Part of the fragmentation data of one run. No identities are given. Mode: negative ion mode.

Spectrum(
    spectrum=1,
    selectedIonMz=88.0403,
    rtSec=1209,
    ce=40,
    mass_to_charge=[88.0404, 82.7740, 78.8416, 76.2280, 54.3791],
    abundance=[100, 12, 11, 11, 12]
)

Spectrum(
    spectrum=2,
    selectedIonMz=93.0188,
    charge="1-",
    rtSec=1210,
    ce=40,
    mass_to_charge=[76.9875, 74.9907, 73.0115, 65.0394],
    abundance=[67, 100, 53, 35]
)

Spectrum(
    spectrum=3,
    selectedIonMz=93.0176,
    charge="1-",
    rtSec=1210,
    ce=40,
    mass_to_charge=[76.9876, 74.9907, 73.0113, 65.0394],
    abundance=[64, 100, 43, 34]
)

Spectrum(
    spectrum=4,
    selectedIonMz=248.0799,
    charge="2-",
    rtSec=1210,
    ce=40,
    mass_to_charge=[289.3596, 248.0799, 236.1279, 184.5053, 184.0018, 162.8948, 108.5158, 61.9882],
    abundance=[6, 99, 6, 15, 100, 7, 6, 11]
)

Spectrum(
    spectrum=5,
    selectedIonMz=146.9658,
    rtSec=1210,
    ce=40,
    mass_to_charge=[61.9882],
    abundance=[100]
)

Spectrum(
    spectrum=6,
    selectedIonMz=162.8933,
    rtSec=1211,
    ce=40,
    mass_to_charge=[162.8934, 145.8903, 135.0450, 119.0498, 116.9207, 115.9207, 89.0426, 78.9591, 61.9882],
    abundance=[100, 7, 1, 2, 40, 1, 2, 1, 16]
)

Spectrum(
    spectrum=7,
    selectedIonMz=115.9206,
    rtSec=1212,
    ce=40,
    mass_to_charge=[115.9205, 99.9257],
    abundance=[42, 100]
)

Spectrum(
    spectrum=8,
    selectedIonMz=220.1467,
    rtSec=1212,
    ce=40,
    mass_to_charge=[220.1471, 210.7568, 205.1235, 205.1017, 177.1307, 148.0529, 134.0688, 118.9186, 116.9285, 68.9509, 55.0469, 55.0440, 55.0391, 55.0365],
    abundance=[100, 1, 25, 1, 1, 8, 1, 1, 3, 1, 1, 1, 1, 1]
)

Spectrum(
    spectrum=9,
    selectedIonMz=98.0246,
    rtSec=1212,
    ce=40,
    mass_to_charge=[98.0247, 97.9311],
    abundance=[100, 3]
)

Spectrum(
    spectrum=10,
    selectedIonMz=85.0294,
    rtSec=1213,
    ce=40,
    mass_to_charge=[85.0294, 80.7284],
    abundance=[100, 6]
)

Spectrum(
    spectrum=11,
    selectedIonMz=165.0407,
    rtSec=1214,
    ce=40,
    mass_to_charge=[165.0409, 149.0094, 147.8927, 121.0294, 91.0218, 79.9573, 74.9906],
    abundance=[22, 100, 4, 41, 5, 23, 9]
)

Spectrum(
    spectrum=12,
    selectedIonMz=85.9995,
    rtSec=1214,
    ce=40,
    mass_to_charge=[85.9995, 61.3632, 58.0295],
    abundance=[100, 6, 6]
)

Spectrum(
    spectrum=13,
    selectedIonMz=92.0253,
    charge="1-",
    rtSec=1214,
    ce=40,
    mass_to_charge=[92.0267, 92.0216, 75.9942, 75.9901, 74.9907, 65.0144, 60.9668, 59.9671],
    abundance=[4, 14, 18, 100, 25, 4, 5, 5]
)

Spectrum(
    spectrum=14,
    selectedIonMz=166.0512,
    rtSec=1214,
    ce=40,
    mass_to_charge=[166.0540, 150.0091, 136.0530, 80.9651, 79.9573, 68.9957],
    abundance=[100, 3, 2, 3, 51, 9]
)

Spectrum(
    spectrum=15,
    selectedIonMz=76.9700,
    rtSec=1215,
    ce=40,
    mass_to_charge=[76.9700, 62.9839, 61.9638, 59.9851, 59.9670],
    abundance=[100, 1, 1, 5, 2]
)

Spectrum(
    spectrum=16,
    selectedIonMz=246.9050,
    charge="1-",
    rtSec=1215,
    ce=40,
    mass_to_charge=[246.9051, 81.9441],
    abundance=[100, 3]
)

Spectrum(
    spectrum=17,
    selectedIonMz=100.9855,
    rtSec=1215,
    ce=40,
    mass_to_charge=[77.0919, 57.0345, 56.9954],
    abundance=[70, 86, 100]
)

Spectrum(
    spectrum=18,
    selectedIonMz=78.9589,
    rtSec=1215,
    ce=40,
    mass_to_charge=[78.9590, 61.0090],
    abundance=[100, 1]
)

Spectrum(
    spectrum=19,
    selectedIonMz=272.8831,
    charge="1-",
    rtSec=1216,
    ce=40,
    mass_to_charge=[272.8834, 116.9284, 99.9253, 61.9882],
    abundance=[21, 100, 5, 26]
)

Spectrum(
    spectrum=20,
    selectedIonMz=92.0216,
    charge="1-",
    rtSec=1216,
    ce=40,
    mass_to_charge=[92.0213, 75.9943, 75.9902, 74.9907, 65.0144, 60.9665, 59.9671],
    abundance=[12, 16, 100, 30, 3, 4, 7]
)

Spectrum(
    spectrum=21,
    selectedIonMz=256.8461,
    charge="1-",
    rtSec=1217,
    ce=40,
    mass_to_charge=[239.8172, 156.8951, 116.9284, 99.9257],
    abundance=[4, 7, 100, 5]
)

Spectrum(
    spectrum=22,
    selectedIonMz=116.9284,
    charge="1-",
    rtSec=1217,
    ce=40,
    mass_to_charge=[100.9258],
    abundance=[100]
)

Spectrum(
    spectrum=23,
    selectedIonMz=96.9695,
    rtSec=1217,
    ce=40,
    mass_to_charge=[96.9696, 78.9666, 78.9590],
    abundance=[18, 19, 100]
)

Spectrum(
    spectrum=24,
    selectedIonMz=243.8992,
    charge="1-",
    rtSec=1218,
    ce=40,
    mass_to_charge=[243.8986, 228.8979, 197.9062, 89.1037, 75.0772, 61.9882],
    abundance=[28, 18, 25, 5, 5, 100]
)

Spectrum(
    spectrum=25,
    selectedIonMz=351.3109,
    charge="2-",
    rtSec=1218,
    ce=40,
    mass_to_charge=[640.9026, 362.9246, 342.3066, 319.1446, 272.9023, 235.9320, 208.1204, 203.0047, 130.8449, 116.9284, 95.0537, 78.9589, 78.9134, 62.9639],
    abundance=[33, 32, 93, 31, 33, 35, 30, 30, 39, 72, 31, 100, 31, 41]
)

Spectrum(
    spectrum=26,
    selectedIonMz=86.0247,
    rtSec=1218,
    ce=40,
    mass_to_charge=[86.0244, 58.0822],
    abundance=[100, 29]
)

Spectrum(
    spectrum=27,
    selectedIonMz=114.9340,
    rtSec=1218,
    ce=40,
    mass_to_charge=[114.9340, 97.9313, 71.0502, 71.0137],
    abundance=[100, 25, 12, 3]
)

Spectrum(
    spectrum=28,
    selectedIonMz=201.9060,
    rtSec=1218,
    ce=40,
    mass_to_charge=[116.9284, 99.9259],
    abundance=[100, 3]
)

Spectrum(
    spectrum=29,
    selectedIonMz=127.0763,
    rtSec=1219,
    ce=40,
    mass_to_charge=[127.0762, 51.0273],
    abundance=[100, 9]
)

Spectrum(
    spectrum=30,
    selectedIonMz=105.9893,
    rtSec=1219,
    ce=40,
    mass_to_charge=[105.9895, 78.9590, 65.0143, 64.0191, 59.9963],
    abundance=[5, 100, 6, 3, 34]
)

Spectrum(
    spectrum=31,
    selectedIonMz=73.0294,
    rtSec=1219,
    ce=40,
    mass_to_charge=[73.0294, 53.9150],
    abundance=[100, 1]
)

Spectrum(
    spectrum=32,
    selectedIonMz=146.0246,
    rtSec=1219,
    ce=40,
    mass_to_charge=[146.0247, 110.9127, 88.9511, 61.9882, 52.0680],
    abundance=[100, 3, 3, 53, 3]
)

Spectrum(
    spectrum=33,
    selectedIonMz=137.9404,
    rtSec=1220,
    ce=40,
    mass_to_charge=[137.9404, 111.9373, 108.0216],
    abundance=[7, 15, 100]
)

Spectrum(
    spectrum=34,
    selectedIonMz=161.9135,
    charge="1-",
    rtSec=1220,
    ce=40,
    mass_to_charge=[161.9137, 115.9206],
    abundance=[18, 100]
)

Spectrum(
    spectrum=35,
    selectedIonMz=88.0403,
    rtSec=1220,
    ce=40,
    mass_to_charge=[88.0403, 85.7610, 64.4034, 64.1040, 51.4103],
    abundance=[100, 10, 10, 11, 11]
)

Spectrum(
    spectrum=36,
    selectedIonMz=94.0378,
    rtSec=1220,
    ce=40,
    mass_to_charge=[94.0377, 76.9700, 75.9902, 74.0107, 66.0431, 66.0347],
    abundance=[100, 53, 3, 2, 2, 8]
)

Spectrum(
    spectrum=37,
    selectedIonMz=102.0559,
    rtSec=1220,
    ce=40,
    mass_to_charge=[102.0560, 73.0293, 61.9881, 53.9124],
    abundance=[100, 30, 97, 15]
)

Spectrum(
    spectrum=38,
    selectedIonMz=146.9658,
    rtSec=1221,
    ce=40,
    mass_to_charge=[61.9882],
    abundance=[100]
)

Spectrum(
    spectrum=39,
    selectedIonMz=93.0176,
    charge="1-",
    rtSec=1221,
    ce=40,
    mass_to_charge=[76.9876, 74.9907, 73.0115, 65.0395],
    abundance=[60, 100, 47, 30]
)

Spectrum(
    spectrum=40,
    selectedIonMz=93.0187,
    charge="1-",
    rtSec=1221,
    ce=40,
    mass_to_charge=[76.9876, 74.9907, 73.0114, 65.0395],
    abundance=[57, 100, 43, 29]
)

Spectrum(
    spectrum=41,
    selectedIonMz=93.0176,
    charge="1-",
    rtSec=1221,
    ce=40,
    mass_to_charge=[76.9876, 74.9907, 73.0114, 65.0396],
    abundance=[67, 100, 56, 34]
)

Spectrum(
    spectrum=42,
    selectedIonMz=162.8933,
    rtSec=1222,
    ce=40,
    mass_to_charge=[162.8934, 147.0298, 145.8904, 116.9207, 115.9205, 89.0425, 78.9590, 61.9882],
    abundance=[100, 2, 6, 45, 2, 2, 2, 15]
)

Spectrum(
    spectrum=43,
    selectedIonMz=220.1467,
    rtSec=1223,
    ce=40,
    mass_to_charge=[220.1469, 205.1234, 148.0534, 134.0699, 116.9284, 106.0604, 95.8652, 59.9053, 55.0468, 55.0443, 55.0390, 55.0364],
    abundance=[100, 25, 6, 1, 2, 1, 1, 1, 1, 1, 1, 1]
)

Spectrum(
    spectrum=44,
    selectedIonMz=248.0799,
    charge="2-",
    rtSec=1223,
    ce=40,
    mass_to_charge=[315.8288, 248.0799, 231.0827, 184.5041, 184.0016, 176.9939, 120.7363, 101.5173, 93.3001, 64.4949, 61.9880, 50.4126],
    abundance=[4, 100, 11, 13, 87, 5, 5, 5, 4, 4, 5, 4]
)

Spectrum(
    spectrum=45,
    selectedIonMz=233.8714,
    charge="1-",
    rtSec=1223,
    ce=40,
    mass_to_charge=[227.8682, 78.9590, 62.9638],
    abundance=[15, 100, 16]
)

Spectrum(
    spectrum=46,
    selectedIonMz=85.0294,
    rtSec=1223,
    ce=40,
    mass_to_charge=[85.0295, 57.0343],
    abundance=[100, 6]
)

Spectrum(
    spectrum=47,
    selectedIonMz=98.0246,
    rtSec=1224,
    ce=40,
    mass_to_charge=[98.0247, 93.6350, 93.2479, 71.5709, 70.0296, 69.6809, 62.4336, 50.2908],
    abundance=[100, 2, 2, 2, 4, 2, 2, 2]
)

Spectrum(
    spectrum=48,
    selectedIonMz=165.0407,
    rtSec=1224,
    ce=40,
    mass_to_charge=[165.0406, 149.0094, 147.8928, 121.0294, 93.0014, 91.0221, 79.9573, 74.9905],
    abundance=[21, 100, 6, 34, 3, 6, 26, 6]
)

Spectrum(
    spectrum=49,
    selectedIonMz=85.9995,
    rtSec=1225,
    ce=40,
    mass_to_charge=[85.9996, 73.6554, 50.1051],
    abundance=[100, 5, 6]
)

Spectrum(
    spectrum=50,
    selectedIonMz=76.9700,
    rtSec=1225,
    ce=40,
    mass_to_charge=[76.9700, 61.9639, 59.9850, 59.9671, 57.9143],
    abundance=[100, 2, 5, 3, 1]
)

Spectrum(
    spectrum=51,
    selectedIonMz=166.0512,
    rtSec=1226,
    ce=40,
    mass_to_charge=[166.0541, 150.0093, 136.0528, 80.9651, 79.9573, 68.9957],
    abundance=[100, 3, 2, 3, 54, 10]
)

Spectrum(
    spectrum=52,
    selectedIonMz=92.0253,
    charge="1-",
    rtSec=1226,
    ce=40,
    mass_to_charge=[75.9902, 74.9907, 65.0142, 60.9666, 59.9669],
    abundance=[100, 27, 8, 5, 5]
)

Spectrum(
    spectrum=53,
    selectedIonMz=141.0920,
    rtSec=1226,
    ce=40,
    mass_to_charge=[141.0922, 92.1227],
    abundance=[100, 9]
)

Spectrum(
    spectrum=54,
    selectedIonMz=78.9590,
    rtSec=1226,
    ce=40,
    mass_to_charge=[78.9590, 78.9188],
    abundance=[100, 8]
)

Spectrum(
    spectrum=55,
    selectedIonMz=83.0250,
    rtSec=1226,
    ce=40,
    mass_to_charge=[83.0251, 77.9016, 55.0184],
    abundance=[100, 4, 13]
)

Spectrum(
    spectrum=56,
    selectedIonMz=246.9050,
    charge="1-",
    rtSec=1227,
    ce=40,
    mass_to_charge=[246.9054, 184.0130, 76.9882],
    abundance=[100, 3, 3]
)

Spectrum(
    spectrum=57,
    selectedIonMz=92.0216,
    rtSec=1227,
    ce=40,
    mass_to_charge=[92.0216, 75.9943, 75.9902, 74.9906, 65.0145, 60.9667, 59.9670],
    abundance=[17, 16, 100, 28, 7, 6, 6]
)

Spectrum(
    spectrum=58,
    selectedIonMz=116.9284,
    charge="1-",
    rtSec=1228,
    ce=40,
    mass_to_charge=[100.9258],
    abundance=[100]
)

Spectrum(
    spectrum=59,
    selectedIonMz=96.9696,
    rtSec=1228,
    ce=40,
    mass_to_charge=[96.9696, 78.9666, 78.9590],
    abundance=[19, 20, 100]
)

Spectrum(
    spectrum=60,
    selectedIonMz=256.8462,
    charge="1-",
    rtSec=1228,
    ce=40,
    mass_to_charge=[156.8946, 116.9284, 99.9258],
    abundance=[4, 100, 3]
)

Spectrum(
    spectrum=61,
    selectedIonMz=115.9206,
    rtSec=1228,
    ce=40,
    mass_to_charge=[115.9206, 99.9257],
    abundance=[26, 100]
)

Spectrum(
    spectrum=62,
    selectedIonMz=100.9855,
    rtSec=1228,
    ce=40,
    mass_to_charge=[57.0343, 56.9956],
    abundance=[100, 89]
)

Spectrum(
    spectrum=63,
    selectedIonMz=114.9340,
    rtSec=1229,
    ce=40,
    mass_to_charge=[114.9341, 97.9312, 71.0502, 71.0139],
    abundance=[100, 26, 14, 2]
)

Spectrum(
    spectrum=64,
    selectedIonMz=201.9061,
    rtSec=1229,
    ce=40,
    mass_to_charge=[116.9284, 99.9256],
    abundance=[100, 4]
)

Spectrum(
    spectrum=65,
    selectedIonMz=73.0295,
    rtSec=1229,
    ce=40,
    mass_to_charge=[73.0294, 72.9930],
    abundance=[100, 2]
)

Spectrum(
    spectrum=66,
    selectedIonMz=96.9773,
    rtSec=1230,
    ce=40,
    mass_to_charge=[96.9773, 78.9666, 78.9590],
    abundance=[9, 23, 100]
)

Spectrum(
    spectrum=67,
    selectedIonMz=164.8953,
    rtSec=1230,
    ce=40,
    mass_to_charge=[164.8954, 149.0094, 147.8925, 121.0294, 93.0010, 91.0221, 74.9906],
    abundance=[69, 100, 5, 35, 4, 6, 10]
)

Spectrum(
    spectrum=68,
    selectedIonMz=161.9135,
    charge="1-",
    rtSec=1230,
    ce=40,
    mass_to_charge=[161.9137, 115.9207],
    abundance=[18, 100]
)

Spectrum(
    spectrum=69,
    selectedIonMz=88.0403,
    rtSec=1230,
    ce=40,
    mass_to_charge=[88.0405, 80.6446, 51.6637],
    abundance=[100, 17, 15]
)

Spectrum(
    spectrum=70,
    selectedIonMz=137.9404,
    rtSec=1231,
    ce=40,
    mass_to_charge=[137.9404, 111.9374, 108.0216],
    abundance=[7, 12, 100]
)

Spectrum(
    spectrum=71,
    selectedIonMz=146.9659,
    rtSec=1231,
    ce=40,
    mass_to_charge=[61.9882],
    abundance=[100]
)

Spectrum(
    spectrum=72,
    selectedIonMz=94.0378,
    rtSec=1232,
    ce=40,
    mass_to_charge=[94.0379, 76.9700, 75.9901, 74.0108, 66.0347],
    abundance=[100, 70, 3, 2, 10]
)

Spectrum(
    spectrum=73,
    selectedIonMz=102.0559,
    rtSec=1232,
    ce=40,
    mass_to_charge=[102.0558, 100.0401, 83.9693, 73.0293, 61.9882],
    abundance=[93, 22, 17, 50, 100]
)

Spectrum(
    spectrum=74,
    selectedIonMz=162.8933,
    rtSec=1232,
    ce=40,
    mass_to_charge=[162.8934, 147.0302, 145.8908, 135.0450, 121.0519, 119.0501, 116.9208, 115.9204, 89.0429, 61.9882],
    abundance=[100, 2, 7, 2, 3, 1, 41, 2, 4, 13]
)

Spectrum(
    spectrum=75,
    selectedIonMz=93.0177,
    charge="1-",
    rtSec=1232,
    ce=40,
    mass_to_charge=[76.9876, 74.9907, 73.0115, 65.0396],
    abundance=[64, 100, 48, 30]
)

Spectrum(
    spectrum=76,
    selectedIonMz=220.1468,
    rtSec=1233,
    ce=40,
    mass_to_charge=[220.1468, 205.1235, 204.1151, 202.8517, 148.0529, 133.0661, 117.9288, 116.9287, 55.0471, 55.0387, 55.0362],
    abundance=[100, 29, 1, 1, 5, 1, 1, 4, 1, 1, 1]
)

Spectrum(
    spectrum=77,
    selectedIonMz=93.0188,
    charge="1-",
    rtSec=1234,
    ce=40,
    mass_to_charge=[76.9875, 74.9907, 73.0115, 65.0396],
    abundance=[59, 100, 41, 33]
)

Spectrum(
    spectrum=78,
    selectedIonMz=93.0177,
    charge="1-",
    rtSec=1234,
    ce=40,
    mass_to_charge=[76.9876, 74.9907, 73.0113, 65.0395],
    abundance=[56, 100, 36, 23]
)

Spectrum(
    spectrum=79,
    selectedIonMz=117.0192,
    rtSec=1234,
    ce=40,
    mass_to_charge=[99.9257],
    abundance=[100]
)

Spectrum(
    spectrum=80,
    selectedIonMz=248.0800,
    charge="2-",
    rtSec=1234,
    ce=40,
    mass_to_charge=[304.2748, 294.7709, 248.0798, 230.1634, 184.5046, 184.0014, 176.9942, 129.8155, 108.9840, 87.2380, 79.9576, 58.4562],
    abundance=[8, 4, 96, 14, 14, 100, 7, 5, 4, 4, 6, 4]
)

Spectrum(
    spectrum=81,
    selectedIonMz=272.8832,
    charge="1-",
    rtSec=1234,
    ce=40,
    mass_to_charge=[272.8843, 116.9284, 61.9882],
    abundance=[18, 100, 19]
)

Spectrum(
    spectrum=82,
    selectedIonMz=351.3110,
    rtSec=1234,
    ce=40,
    mass_to_charge=[342.3045, 282.2152, 202.1759, 163.1094, 116.9283, 78.9589, 78.8829],
    abundance=[100, 36, 36, 32, 38, 55, 27]
)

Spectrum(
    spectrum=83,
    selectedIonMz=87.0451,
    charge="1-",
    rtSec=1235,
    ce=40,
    mass_to_charge=[87.0451, 78.9588],
    abundance=[100, 3]
)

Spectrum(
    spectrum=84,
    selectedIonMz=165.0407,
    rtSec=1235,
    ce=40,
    mass_to_charge=[165.0410, 149.0095, 147.8928, 121.0294, 91.0217, 79.9574, 74.9907],
    abundance=[22, 100, 5, 36, 4, 24, 8]
)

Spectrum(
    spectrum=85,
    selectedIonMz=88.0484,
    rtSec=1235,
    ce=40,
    mass_to_charge=[88.0484, 69.2743, 51.6535],
    abundance=[100, 12, 12]
)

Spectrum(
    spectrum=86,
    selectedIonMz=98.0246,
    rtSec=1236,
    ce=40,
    mass_to_charge=[98.0247, 92.6347, 90.6081, 71.4922, 70.0299, 53.9625],
    abundance=[100, 4, 2, 2, 3, 2]
)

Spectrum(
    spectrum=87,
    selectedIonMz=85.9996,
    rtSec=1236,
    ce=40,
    mass_to_charge=[86.0610, 86.0328, 86.0246, 85.9996],
    abundance=[11, 7, 20, 100]
)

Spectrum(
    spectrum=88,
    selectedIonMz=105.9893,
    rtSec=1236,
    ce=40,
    mass_to_charge=[105.9894, 78.9590, 65.0144, 64.0191, 59.9964],
    abundance=[4, 100, 4, 4, 28]
)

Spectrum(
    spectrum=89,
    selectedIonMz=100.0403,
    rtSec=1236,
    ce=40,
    mass_to_charge=[77.6796, 58.0295, 51.8945],
    abundance=[18, 100, 13]
)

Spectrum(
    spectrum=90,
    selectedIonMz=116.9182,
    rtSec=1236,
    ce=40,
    mass_to_charge=[99.9258],
    abundance=[100]
)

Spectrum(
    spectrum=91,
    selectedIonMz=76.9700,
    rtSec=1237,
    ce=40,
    mass_to_charge=[76.9700, 61.9638, 59.9850, 59.9671, 50.0098],
    abundance=[100, 1, 7, 2, 1]
)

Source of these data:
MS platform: Thermo Q Exactive HF-X Orbitrap
Preparation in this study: Tissue (10 mg) extracted in 80% methanol with heavy-labelled internal standards; HILIC ZIC-pHILIC pH 9; Q Exactive HF-X, positive/negative polarity switching, full MS; pooled QC injected regularly.
Run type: pooled QC
Method: data-dependent MS/MS, negative mode
Sample: chromatography: HILIC; SeQuant ZIC- pHILIC (150 x 2.1mm,5um); material: Brain
Title: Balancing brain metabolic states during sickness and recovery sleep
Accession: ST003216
